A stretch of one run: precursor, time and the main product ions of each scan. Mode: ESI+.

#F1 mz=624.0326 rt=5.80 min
(269.932 1.1) (287.944 1.1) (289.943 1.8) (290.927 1.1) (331.955 2.0) (351.961 2.0) (393.971 3.0) (395.965 1.2) (413.976 2.4) (415.975 2.4) (455.988 3.5) (475.994 2.5) (477.987 6.2) (540.005 14.9) (541.007 1.9) (558.015 6.3) (622.029 100.0) (624.032 2.5)

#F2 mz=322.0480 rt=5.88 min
(153.982 9.1) (183.008 5.9) (186.008 11.2) (215.033 14.4) (227.985 23.4) (230.001 19.6) (230.984 5.0) (245.994 38.5) (248.010 12.3) (260.010 84.3) (261.989 6.5) (278.021 100.0) (279.024 8.7) (290.022 72.6) (291.022 8.6) (308.033 92.4) (309.036 9.8) (322.048 67.9)

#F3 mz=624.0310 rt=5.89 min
(287.948 1.1) (289.942 1.4) (331.955 1.9) (351.959 1.3) (354.942 1.0) (393.971 4.4) (413.974 2.4) (415.973 2.4) (455.988 3.7) (457.983 1.7) (475.993 4.1) (477.988 4.1) (540.005 13.8) (541.008 1.6) (558.016 3.9) (622.029 100.0) (624.034 2.3)

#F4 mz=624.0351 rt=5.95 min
(247.933 1.0) (289.944 1.5) (331.952 2.0) (351.962 1.7) (393.968 1.9) (413.976 2.2) (415.971 1.9) (455.986 3.6) (457.983 1.9) (475.992 4.1) (477.990 5.0) (478.990 1.1) (540.006 16.4) (541.009 1.6) (558.018 4.1) (559.016 1.1) (622.030 100.0) (624.030 3.3)

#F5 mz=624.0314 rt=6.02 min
(287.950 1.2) (289.942 1.6) (290.928 1.4) (331.954 2.5) (333.947 1.6) (351.960 1.6) (393.969 4.2) (413.977 2.6) (415.974 2.4) (455.985 3.0) (457.980 1.9) (475.993 4.2) (477.988 5.4) (540.005 13.2) (541.007 2.5) (558.016 5.5) (622.029 100.0) (624.031 2.4)

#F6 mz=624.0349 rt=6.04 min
(168.001 1.1) (247.931 1.3) (289.945 1.3) (331.952 2.4) (371.967 1.1) (373.964 1.3) (393.969 3.7) (413.975 2.0) (415.973 2.3) (455.987 2.1) (457.981 1.3) (475.993 3.4) (477.988 7.2) (540.005 12.7) (541.010 2.8) (558.015 3.6) (622.029 100.0) (624.033 3.0)

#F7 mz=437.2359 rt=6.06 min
(130.084 11.6) (136.928 9.9) (154.894 9.9) (191.964 11.6) (199.099 11.6) (208.879 10.4) (212.048 12.1) (248.086 10.4) (251.196 12.0) (268.115 10.0) (276.936 13.4) (303.976 12.3) (313.842 10.4) (334.141 15.5) (352.227 13.9) (356.759 10.6) (388.869 11.4) (437.232 100.0)

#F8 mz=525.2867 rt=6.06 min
(172.099 8.0) (192.924 9.5) (195.064 9.3) (216.959 8.0) (221.024 10.1) (226.068 8.0) (227.037 8.7) (258.894 8.0) (274.931 8.2) (278.894 8.3) (290.044 9.9) (297.142 8.3) (329.235 10.5) (332.276 8.9) (346.187 8.6) (369.960 8.2) (394.112 9.5) (525.286 100.0)

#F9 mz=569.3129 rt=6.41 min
(123.138 11.8) (158.082 10.8) (172.097 13.4) (186.110 11.1) (189.162 11.3) (239.062 10.6) (268.122 14.6) (277.190 10.4) (287.160 11.0) (291.193 11.1) (303.145 24.9) (312.041 11.7) (339.280 11.5) (341.888 12.7) (373.025 11.7) (432.099 10.6) (567.504 10.4) (569.313 100.0)

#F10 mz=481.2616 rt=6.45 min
(130.084 6.9) (145.905 7.9) (153.123 10.3) (170.917 7.3) (172.114 7.7) (175.029 6.7) (194.071 7.3) (235.266 7.1) (262.955 8.4) (369.769 7.7) (369.964 7.1) (372.795 6.7) (379.182 6.7) (402.115 6.8) (437.226 8.5) (442.199 8.0) (478.373 7.6) (481.262 100.0)

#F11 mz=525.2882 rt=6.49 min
(120.010 8.6) (172.098 10.3) (221.080 7.8) (255.013 7.9) (255.054 7.5) (268.112 8.6) (290.136 7.7) (301.139 9.3) (302.146 7.5) (315.187 7.7) (336.959 10.0) (337.769 7.7) (361.206 8.1) (377.206 8.4) (400.180 7.8) (482.719 7.7) (523.374 7.5) (525.285 100.0)

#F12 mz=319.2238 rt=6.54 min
(152.999 10.4) (153.979 6.3) (167.014 6.9) (199.992 4.8) (201.019 8.3) (215.034 9.2) (215.982 8.8) (216.021 5.5) (227.983 23.8) (229.999 11.2) (245.997 23.7) (248.011 25.2) (260.011 59.6) (260.996 7.0) (278.022 96.8) (290.021 79.8) (290.064 7.0) (308.032 100.0)

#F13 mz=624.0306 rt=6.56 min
(186.963 1.3) (247.930 1.3) (269.933 1.3) (331.952 1.8) (333.951 1.4) (351.960 1.5) (393.971 2.1) (413.976 1.5) (415.971 2.5) (455.985 2.5) (457.985 1.5) (475.994 3.5) (477.987 4.9) (540.006 11.8) (541.010 1.7) (558.018 5.3) (622.028 100.0) (624.034 1.6)

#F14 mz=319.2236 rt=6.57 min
(153.982 7.2) (183.009 5.6) (186.007 5.6) (201.019 6.6) (215.034 15.7) (215.982 6.7) (216.018 6.8) (227.985 27.2) (230.000 18.6) (230.985 5.6) (233.043 4.8) (245.994 26.9) (248.011 17.5) (260.011 85.8) (260.994 6.2) (278.021 79.6) (290.021 58.9) (308.032 100.0)

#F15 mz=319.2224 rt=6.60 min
(153.982 7.7) (183.003 5.3) (197.027 5.3) (197.971 5.1) (201.018 4.8) (215.035 13.3) (215.985 6.5) (216.015 5.7) (227.985 17.6) (230.001 16.6) (230.984 6.0) (245.996 28.0) (248.011 18.0) (260.011 78.0) (260.995 5.1) (278.021 71.9) (290.021 69.4) (308.032 100.0)

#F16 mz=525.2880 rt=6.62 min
(109.101 10.2) (149.021 9.2) (158.072 8.6) (172.096 8.2) (184.886 8.9) (199.003 8.2) (241.187 8.7) (249.105 46.3) (258.104 8.5) (293.171 8.5) (293.985 8.3) (295.114 8.7) (301.140 64.3) (302.138 11.3) (342.907 8.9) (367.098 8.6) (457.366 8.9) (525.288 100.0)

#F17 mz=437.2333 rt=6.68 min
(134.103 11.2) (162.003 10.9) (170.993 11.4) (171.034 10.6) (174.999 12.8) (175.034 11.4) (177.009 10.5) (185.009 11.5) (186.107 10.3) (189.007 14.7) (240.086 10.8) (286.050 10.5) (355.176 12.6) (357.191 17.3) (375.201 13.7) (379.821 10.6) (435.272 13.7) (437.234 100.0)

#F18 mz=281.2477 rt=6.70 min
(87.050 9.9) (107.088 11.9) (115.965 9.2) (121.028 14.7) (134.096 14.7) (135.114 10.7) (149.023 100.0) (150.027 30.7) (155.033 10.1) (169.102 9.0) (181.955 9.6) (185.097 10.5) (203.093 9.3) (212.882 9.6) (214.018 10.1) (224.040 9.2) (227.901 9.2) (249.127 11.8)

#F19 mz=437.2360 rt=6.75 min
(102.886 5.8) (139.997 7.3) (141.163 5.8) (144.939 5.8) (184.057 5.9) (189.001 5.7) (199.096 5.7) (203.907 5.6) (242.278 5.8) (257.118 5.7) (273.266 5.4) (285.096 5.7) (324.330 5.5) (331.378 6.8) (373.367 6.2) (421.374 6.8) (435.382 6.1) (437.234 100.0)

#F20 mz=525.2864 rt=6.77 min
(95.082 10.8) (105.126 13.0) (161.055 12.4) (163.148 12.2) (172.098 24.6) (184.978 13.7) (226.962 10.9) (235.941 13.5) (250.915 13.3) (293.041 11.1) (295.070 11.1) (301.143 12.4) (323.161 13.1) (359.238 12.0) (361.190 14.8) (403.819 14.6) (460.159 11.7) (525.289 100.0)

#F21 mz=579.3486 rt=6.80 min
(45.964 9.0) (97.099 8.5) (126.035 8.6) (160.901 10.8) (165.137 11.5) (167.095 9.4) (171.117 8.6) (172.097 13.8) (242.792 9.9) (245.074 8.9) (249.227 8.3) (268.988 8.3) (271.996 8.7) (331.139 8.5) (461.303 8.9) (492.876 9.6) (563.439 9.3) (579.347 100.0)

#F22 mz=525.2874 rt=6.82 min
(109.100 9.0) (129.120 7.5) (153.127 8.1) (182.893 8.3) (191.103 8.7) (218.020 7.9) (220.030 7.7) (237.994 8.8) (239.028 7.6) (252.886 7.4) (262.936 8.2) (291.231 8.5) (296.033 8.3) (303.249 7.5) (321.241 7.5) (390.340 7.9) (523.605 9.1) (525.288 100.0)

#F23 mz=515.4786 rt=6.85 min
(113.101 14.2) (140.067 12.5) (170.107 24.2) (172.095 22.5) (177.033 15.1) (184.068 13.2) (191.972 14.2) (289.358 13.8) (344.669 13.6) (349.276 13.4) (365.044 13.0) (377.372 14.9) (413.241 12.5) (445.406 13.4) (449.375 14.6) (497.117 13.0) (513.466 12.7) (515.478 100.0)

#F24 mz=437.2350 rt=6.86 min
(106.963 8.4) (123.120 8.2) (155.040 8.8) (157.017 8.9) (160.093 8.5) (180.996 8.6) (181.052 9.3) (184.893 8.0) (194.162 9.9) (240.084 8.9) (284.130 8.1) (297.235 8.4) (309.284 8.9) (331.139 8.1) (382.199 9.6) (419.284 8.8) (421.378 9.0) (437.235 100.0)

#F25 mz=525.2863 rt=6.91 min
(95.088 8.8) (109.099 9.3) (145.067 7.0) (145.972 8.4) (228.907 7.3) (251.905 6.9) (254.924 10.4) (257.948 7.6) (307.992 6.6) (329.993 7.0) (381.725 7.0) (423.004 8.0) (442.838 8.8) (480.837 6.8) (522.589 9.7) (523.437 6.7) (523.609 7.3) (525.288 100.0)

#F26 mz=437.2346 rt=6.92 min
(97.101 6.6) (99.081 6.0) (113.094 6.0) (149.021 5.8) (149.126 5.8) (167.104 6.0) (179.182 6.6) (184.886 6.9) (193.200 7.4) (207.170 6.3) (265.142 6.8) (273.256 6.1) (275.146 7.3) (279.162 5.9) (324.234 5.8) (327.222 7.0) (333.342 6.2) (437.234 100.0)

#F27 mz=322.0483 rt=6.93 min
(183.009 7.7) (186.007 9.0) (197.974 5.8) (201.018 4.8) (215.034 12.8) (215.984 5.9) (227.984 21.6) (230.001 12.4) (230.984 6.0) (245.996 22.9) (248.010 14.7) (260.011 71.4) (260.993 5.3) (278.022 88.3) (290.021 68.5) (308.032 100.0) (309.034 7.5) (322.048 53.4)

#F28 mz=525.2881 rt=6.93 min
(99.083 6.8) (163.080 5.6) (167.012 5.6) (172.094 6.6) (193.122 5.6) (246.967 5.8) (247.236 5.8) (252.871 5.7) (265.946 5.8) (268.819 6.0) (282.955 6.4) (331.997 5.2) (367.045 5.9) (375.020 5.5) (401.064 5.2) (445.025 5.7) (522.595 9.9) (525.284 100.0)

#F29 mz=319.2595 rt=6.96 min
(153.982 10.8) (167.014 7.2) (186.006 9.5) (201.019 7.0) (215.034 12.8) (215.985 9.0) (216.018 8.0) (227.985 19.8) (230.001 19.2) (230.984 5.9) (233.043 5.7) (245.995 33.8) (248.012 18.1) (260.011 81.6) (261.000 5.3) (278.021 86.2) (290.022 61.5) (308.033 100.0)

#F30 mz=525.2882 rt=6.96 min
(95.084 6.8) (106.068 6.5) (117.090 7.8) (133.097 7.2) (174.086 6.5) (195.080 8.2) (209.137 6.5) (212.077 6.9) (252.874 9.1) (272.114 8.5) (303.301 6.6) (308.188 6.6) (314.988 6.7) (386.822 8.1) (465.320 7.0) (522.590 12.5) (523.271 12.5) (525.287 100.0)

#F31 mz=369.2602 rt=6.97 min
(97.122 10.3) (121.101 9.8) (135.094 10.5) (137.140 8.1) (139.983 7.8) (160.975 8.1) (169.120 9.8) (171.026 10.2) (172.971 10.2) (184.887 18.3) (185.011 9.2) (189.001 11.4) (254.172 8.0) (275.241 12.8) (309.263 7.8) (326.295 9.1) (328.180 8.0) (369.261 100.0)

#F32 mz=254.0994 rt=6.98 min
(100.091 11.4) (112.073 10.2) (113.056 12.9) (115.964 11.4) (118.967 11.3) (128.074 11.6) (157.980 10.2) (158.083 10.5) (170.989 9.6) (172.097 100.0) (185.111 12.5) (186.112 17.2) (186.132 12.7) (192.882 10.7) (192.907 9.6) (194.096 10.2) (228.907 15.2) (236.998 10.7)

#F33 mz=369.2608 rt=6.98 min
(95.086 25.0) (107.084 13.9) (130.127 16.2) (132.984 10.8) (139.114 9.9) (152.060 10.8) (158.996 11.0) (184.884 15.8) (191.177 9.7) (194.074 10.4) (202.908 10.4) (212.132 11.2) (217.038 11.5) (222.122 9.5) (224.138 11.7) (311.108 9.7) (327.269 12.2) (369.259 100.0)

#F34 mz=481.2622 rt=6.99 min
(100.968 8.6) (123.119 6.9) (135.087 8.2) (137.131 5.8) (141.107 5.8) (166.163 6.8) (177.015 7.0) (182.051 6.5) (217.079 6.7) (240.922 7.6) (252.098 6.1) (254.093 6.9) (267.055 5.8) (346.787 6.3) (354.166 6.0) (445.440 6.5) (461.431 9.3) (481.262 100.0)

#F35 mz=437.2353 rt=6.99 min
(105.065 8.8) (184.887 10.7) (185.885 4.2) (195.122 4.5) (200.149 5.6) (203.028 4.4) (213.013 5.2) (231.050 4.3) (245.925 4.5) (258.939 4.1) (349.026 4.1) (350.201 4.4) (369.266 5.6) (391.256 4.4) (403.412 6.4) (435.269 6.0) (435.320 5.6) (437.235 100.0)

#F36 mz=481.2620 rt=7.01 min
(98.106 6.2) (107.968 7.2) (124.121 6.0) (161.131 6.4) (163.156 7.3) (165.086 6.0) (170.989 7.4) (172.099 11.7) (184.886 16.4) (185.013 6.5) (194.972 7.3) (197.007 6.6) (205.203 6.5) (254.100 7.0) (260.916 6.3) (269.145 7.3) (344.223 6.1) (481.261 100.0)

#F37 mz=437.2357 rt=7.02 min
(89.945 6.1) (109.101 6.7) (118.063 5.2) (135.083 5.2) (138.978 6.0) (149.023 5.2) (149.130 5.8) (165.040 6.2) (178.050 5.4) (183.031 7.3) (183.118 5.1) (184.889 11.5) (214.248 5.2) (217.109 5.3) (300.941 5.4) (322.790 5.5) (396.420 5.2) (437.235 100.0)

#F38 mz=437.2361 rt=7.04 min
(153.128 10.3) (170.021 8.8) (184.887 23.8) (207.030 8.5) (211.898 9.9) (234.033 9.0) (259.255 9.3) (268.116 10.0) (337.799 8.2) (351.196 9.0) (353.241 9.4) (389.732 8.4) (391.355 9.4) (399.152 9.3) (408.197 8.7) (419.915 9.7) (425.334 8.4) (437.236 100.0)

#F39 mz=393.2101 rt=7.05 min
(81.938 6.9) (133.016 9.5) (135.078 6.7) (149.024 22.2) (158.995 10.1) (161.977 6.7) (170.996 8.3) (172.996 6.5) (174.858 7.8) (184.890 6.7) (184.986 8.1) (197.188 6.5) (266.169 6.8) (353.247 7.3) (380.018 8.0) (391.184 7.0) (391.309 8.7) (393.208 100.0)

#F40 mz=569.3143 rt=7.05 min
(95.090 10.2) (137.131 17.8) (146.915 12.1) (147.120 11.9) (184.889 13.9) (200.949 10.9) (207.073 10.9) (217.079 11.1) (226.952 23.2) (284.251 10.9) (402.718 10.7) (440.303 10.4) (479.687 10.4) (503.500 10.2) (507.131 10.7) (567.400 12.9) (567.438 10.9) (569.314 100.0)

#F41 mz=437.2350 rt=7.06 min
(95.082 7.3) (97.101 8.9) (105.073 7.9) (118.974 7.6) (143.140 8.7) (149.133 8.6) (173.049 9.8) (184.886 19.1) (202.007 8.3) (212.048 7.3) (221.155 7.4) (268.122 9.2) (287.909 9.3) (385.377 7.6) (389.334 7.4) (427.805 10.0) (435.220 14.0) (437.234 100.0)

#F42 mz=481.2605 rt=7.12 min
(95.086 7.9) (123.111 7.2) (139.999 7.5) (175.145 7.7) (182.889 7.3) (184.888 11.7) (243.081 8.6) (254.112 10.4) (285.133 7.8) (297.146 7.3) (347.227 7.4) (372.223 7.9) (391.339 7.9) (403.803 7.3) (443.401 7.3) (478.269 7.3) (479.261 9.2) (481.262 100.0)

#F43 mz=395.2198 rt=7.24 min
(116.973 26.3) (130.995 22.1) (132.997 20.7) (142.999 27.0) (158.996 29.7) (169.046 22.1) (170.994 37.9) (173.009 35.4) (174.991 66.7) (176.982 40.8) (184.982 23.9) (185.009 23.2) (189.007 45.0) (199.004 28.6) (201.023 23.2) (245.070 21.0) (313.162 24.8) (393.206 100.0)

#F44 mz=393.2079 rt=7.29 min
(115.963 10.1) (116.975 16.1) (149.022 18.7) (155.001 15.1) (158.995 12.5) (167.030 10.1) (170.995 11.5) (173.007 15.3) (174.987 20.0) (181.151 10.0) (184.989 15.9) (185.011 22.7) (185.067 10.4) (199.001 9.9) (221.084 16.0) (287.110 9.9) (313.171 10.5) (393.208 100.0)

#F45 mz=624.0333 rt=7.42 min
(287.948 1.6) (290.925 1.6) (331.952 2.0) (351.962 1.9) (393.968 4.2) (395.965 1.4) (413.974 3.6) (415.972 3.1) (455.988 3.7) (475.993 2.5) (477.986 9.1) (478.982 1.2) (540.005 17.0) (541.015 2.0) (558.016 5.8) (559.012 1.3) (622.028 100.0) (624.037 2.3)

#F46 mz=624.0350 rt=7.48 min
(125.990 1.6) (289.947 1.7) (331.953 3.7) (333.949 1.4) (353.957 1.4) (354.939 1.3) (393.971 2.7) (413.976 2.0) (415.969 1.7) (455.988 2.5) (475.994 3.0) (477.990 7.4) (540.004 13.3) (541.006 1.8) (558.016 3.7) (602.022 1.4) (622.029 100.0) (624.033 2.8)

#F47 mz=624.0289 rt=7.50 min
(289.943 2.6) (290.924 1.2) (331.952 2.0) (333.946 1.2) (351.957 2.7) (373.965 1.2) (391.975 1.3) (393.970 4.6) (413.976 4.2) (415.971 2.1) (455.987 3.4) (457.989 2.2) (475.991 2.8) (477.989 5.6) (540.006 14.2) (558.016 5.0) (622.028 100.0) (624.030 3.1)

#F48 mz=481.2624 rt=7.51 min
(94.915 10.6) (127.080 11.5) (171.013 9.9) (174.002 9.4) (175.900 10.5) (177.931 10.8) (188.100 10.5) (198.880 9.7) (207.874 12.0) (262.959 9.7) (293.954 10.6) (319.861 10.3) (321.124 9.3) (330.217 11.7) (336.350 12.5) (336.831 10.2) (478.850 9.4) (481.262 100.0)

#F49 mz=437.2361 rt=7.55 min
(123.842 11.4) (131.081 9.4) (141.956 8.8) (173.829 10.7) (175.053 9.0) (182.075 7.8) (185.874 8.8) (262.930 9.0) (297.883 9.0) (306.129 12.4) (313.166 7.9) (326.838 8.3) (330.192 9.4) (338.845 8.6) (350.783 7.9) (367.807 9.2) (431.906 8.9) (437.235 100.0)

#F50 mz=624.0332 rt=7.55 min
(269.935 1.3) (291.941 1.3) (331.953 1.4) (351.962 1.2) (353.953 1.2) (393.969 4.4) (395.961 1.3) (413.978 1.8) (415.975 1.4) (455.987 3.3) (475.993 2.9) (477.990 4.7) (540.005 12.9) (541.010 2.0) (558.016 5.2) (622.029 100.0) (624.033 3.4)

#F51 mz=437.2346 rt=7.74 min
(138.003 9.8) (140.920 10.0) (150.028 11.2) (158.993 11.5) (162.005 10.3) (172.092 9.5) (186.999 11.5) (211.068 10.3) (239.016 10.0) (254.934 10.3) (324.241 10.0) (324.915 10.0) (341.352 13.4) (356.321 12.5) (367.807 11.4) (407.254 10.2) (415.244 10.5) (437.234 100.0)

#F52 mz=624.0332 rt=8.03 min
(269.938 1.1) (289.945 1.6) (291.934 1.1) (333.950 1.2) (351.960 1.5) (353.958 1.2) (393.969 2.7) (413.974 2.5) (415.972 2.1) (455.986 2.7) (457.985 1.1) (475.995 3.1) (477.989 6.4) (540.006 13.5) (541.009 1.9) (558.015 4.5) (622.028 100.0) (624.034 3.1)

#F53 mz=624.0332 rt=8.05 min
(287.950 1.2) (289.943 1.3) (331.952 2.8) (333.949 1.2) (351.959 1.8) (353.953 1.4) (393.970 3.9) (413.974 2.8) (415.971 3.0) (455.985 3.1) (475.991 4.3) (477.988 5.6) (540.006 11.9) (541.008 2.4) (558.015 5.3) (622.029 100.0) (624.032 2.6)

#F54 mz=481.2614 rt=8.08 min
(87.019 10.0) (148.902 10.4) (170.995 9.2) (214.912 9.5) (276.975 9.7) (283.926 9.5) (303.831 9.8) (317.253 10.4) (331.211 15.6) (339.723 9.5) (371.913 11.3) (384.725 10.1) (413.338 11.5) (424.788 10.1) (453.269 10.0) (470.148 9.8) (479.273 9.2) (481.263 100.0)

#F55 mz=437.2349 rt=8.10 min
(105.035 13.5) (129.991 12.2) (156.887 12.9) (171.018 11.4) (174.002 23.2) (214.926 17.7) (224.088 13.1) (238.939 12.2) (247.204 11.8) (285.029 12.5) (305.322 11.6) (311.161 17.0) (321.043 11.6) (321.343 14.0) (343.331 12.4) (385.777 13.5) (435.241 15.3) (437.235 100.0)

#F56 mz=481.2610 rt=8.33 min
(113.980 12.8) (178.937 13.4) (216.948 12.0) (254.036 13.8) (274.842 13.2) (288.027 12.0) (313.204 15.4) (315.925 12.2) (316.853 11.8) (346.946 12.2) (350.301 13.4) (356.819 12.0) (370.331 13.4) (387.948 13.4) (391.968 12.2) (443.160 12.2) (453.019 12.2) (481.258 100.0)

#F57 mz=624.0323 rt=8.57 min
(287.948 1.1) (289.944 1.3) (331.954 2.0) (393.969 4.2) (413.976 1.9) (415.971 2.7) (455.984 3.4) (457.982 1.6) (475.993 3.3) (477.989 3.9) (540.005 12.4) (541.008 1.9) (558.015 5.0) (622.029 100.0) (624.034 3.4)

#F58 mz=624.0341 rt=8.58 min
(269.936 1.6) (289.943 2.0) (331.953 1.7) (351.961 1.5) (352.943 1.1) (373.963 1.3) (393.969 3.8) (413.977 2.5) (415.972 2.9) (455.989 4.0) (457.981 1.3) (475.994 3.0) (477.988 5.8) (540.005 15.7) (541.011 2.5) (558.016 4.2) (622.029 100.0) (624.032 2.3)

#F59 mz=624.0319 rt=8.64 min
(290.928 1.0) (291.936 1.1) (331.953 1.9) (393.969 3.7) (413.975 2.7) (415.972 1.7) (455.986 2.8) (457.983 1.1) (475.994 2.6) (477.989 5.4) (478.991 1.1) (540.006 12.2) (541.007 1.9) (558.016 4.2) (622.029 100.0) (624.034 2.8)

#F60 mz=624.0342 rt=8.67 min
(290.924 1.7) (291.936 1.1) (331.953 2.6) (393.972 2.9) (413.977 2.4) (415.971 2.7) (455.985 2.4) (475.992 2.8) (477.988 5.5) (540.006 10.5) (541.007 1.2) (558.016 4.6) (622.029 100.0) (624.033 2.4)

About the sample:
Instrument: maXis
Sample: run type: blank
Title: Cave Bacteria Metabolic Profiling
